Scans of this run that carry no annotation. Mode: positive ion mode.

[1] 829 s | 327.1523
80.973 (14), 98.985 (54), 130.064 (100), 131.070 (83), 151.055 (15), 152.062 (51), 153.071 (19), 155.062 (23), 163.079 (18), 167.071 (13), 182.119 (20), 183.051 (27), 207.071 (33), 211.089 (15), 212.124 (15), 223.098 (11), 226.080 (11), 233.029 (12), 235.074 (15), 239.076 (12), 263.104 (12), 285.144 (87)

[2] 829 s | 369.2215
93.073 (8), 108.046 (3), 121.088 (6), 128.066 (3), 132.088 (9), 136.077 (14), 145.077 (13), 163.099 (7), 165.063 (7), 183.089 (11), 220.065 (8), 257.010 (4), 277.150 (13), 316.100 (19), 323.138 (14), 325.184 (10), 369.222 (100)

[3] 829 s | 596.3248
86.100 (20), 136.073 (25), 173.124 (9), 177.047 (14), 192.096 (13), 215.137 (10), 219.133 (10), 230.081 (17), 237.119 (31), 247.104 (35), 265.119 (18), 332.228 (14), 360.190 (74), 378.197 (13), 429.219 (9), 434.189 (9), 447.215 (33), 464.163 (17), 465.210 (15), 578.204 (19), 578.333 (19), 596.322 (100)

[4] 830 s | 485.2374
70.067 (1), 71.077 (1), 86.099 (2), 120.083 (2), 136.042 (13), 136.079 (1), 149.061 (1), 177.046 (2), 178.088 (2), 179.079 (24), 207.067 (4), 213.125 (3), 243.138 (1), 292.152 (2), 338.169 (11), 368.145 (3), 390.215 (1), 405.143 (5), 467.134 (4), 467.224 (3), 467.269 (2), 485.233 (100)

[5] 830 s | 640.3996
70.067 (3), 86.097 (2), 183.150 (12), 186.083 (2), 211.143 (13), 228.134 (3), 271.171 (4), 299.166 (4), 317.171 (2), 324.192 (2), 324.222 (3), 325.180 (3), 368.232 (2), 394.230 (2), 396.230 (2), 410.271 (2), 412.256 (2), 430.265 (4), 481.313 (2), 509.314 (6), 622.166 (3), 640.398 (100)

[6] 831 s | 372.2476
55.058 (4), 69.074 (5), 72.083 (24), 73.050 (7), 74.048 (4), 86.098 (100), 114.089 (12), 142.087 (5), 185.166 (10), 192.987 (3), 211.055 (7), 223.932 (5), 231.169 (43), 250.968 (13), 251.967 (16), 255.167 (17), 266.993 (9), 268.001 (35), 282.046 (4), 294.210 (5), 356.064 (6), 356.088 (7)

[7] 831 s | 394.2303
86.097 (2), 120.078 (2), 122.059 (1), 145.060 (1), 154.085 (4), 164.067 (2), 182.079 (21), 222.080 (4), 231.068 (1), 233.174 (2), 235.102 (3), 244.103 (1), 249.125 (1), 249.156 (11), 253.151 (1), 277.137 (2), 277.159 (2), 278.080 (2), 295.161 (86), 376.211 (2), 376.240 (2), 394.231 (100)

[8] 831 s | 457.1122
128.050 (2), 155.061 (9), 156.045 (6), 168.084 (1), 183.054 (52), 201.069 (7), 211.050 (100), 229.059 (38), 361.137 (1)

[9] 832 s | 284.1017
86.100 (1), 113.043 (1), 124.080 (1), 136.075 (2), 140.050 (31), 143.076 (1), 149.056 (2), 154.068 (3), 164.111 (1), 166.048 (1), 167.059 (100), 183.077 (2), 185.071 (9), 185.161 (1), 195.054 (21), 213.059 (2), 220.123 (3), 238.102 (12), 238.131 (2), 266.146 (3), 284.101 (1)

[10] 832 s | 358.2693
69.070 (2), 86.097 (100), 132.105 (3), 162.090 (3), 167.081 (1), 171.193 (2), 182.080 (2), 199.128 (2), 199.179 (80), 199.199 (1), 201.096 (2), 211.041 (3), 227.175 (27), 229.062 (1), 233.129 (2), 245.188 (21), 255.077 (1), 312.090 (2), 312.160 (4), 340.217 (2), 341.080 (2), 341.107 (3)

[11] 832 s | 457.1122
128.049 (2), 155.060 (9), 156.046 (5), 183.055 (52), 201.070 (4), 211.050 (100), 229.059 (38)

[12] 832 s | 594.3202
86.098 (8), 157.129 (7), 190.083 (14), 197.129 (9), 268.170 (19), 296.155 (59), 323.100 (8), 339.197 (17), 348.207 (8), 351.076 (15), 367.196 (100), 369.095 (11), 370.185 (9), 425.116 (7), 432.201 (7), 451.184 (9), 476.226 (10), 480.266 (23), 480.292 (16), 559.160 (8), 559.188 (11), 576.172 (11)

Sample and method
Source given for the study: vinegar
Instrument: Agilent 5977B,  TripleTOF5600
Material: commercial vinegar
Study: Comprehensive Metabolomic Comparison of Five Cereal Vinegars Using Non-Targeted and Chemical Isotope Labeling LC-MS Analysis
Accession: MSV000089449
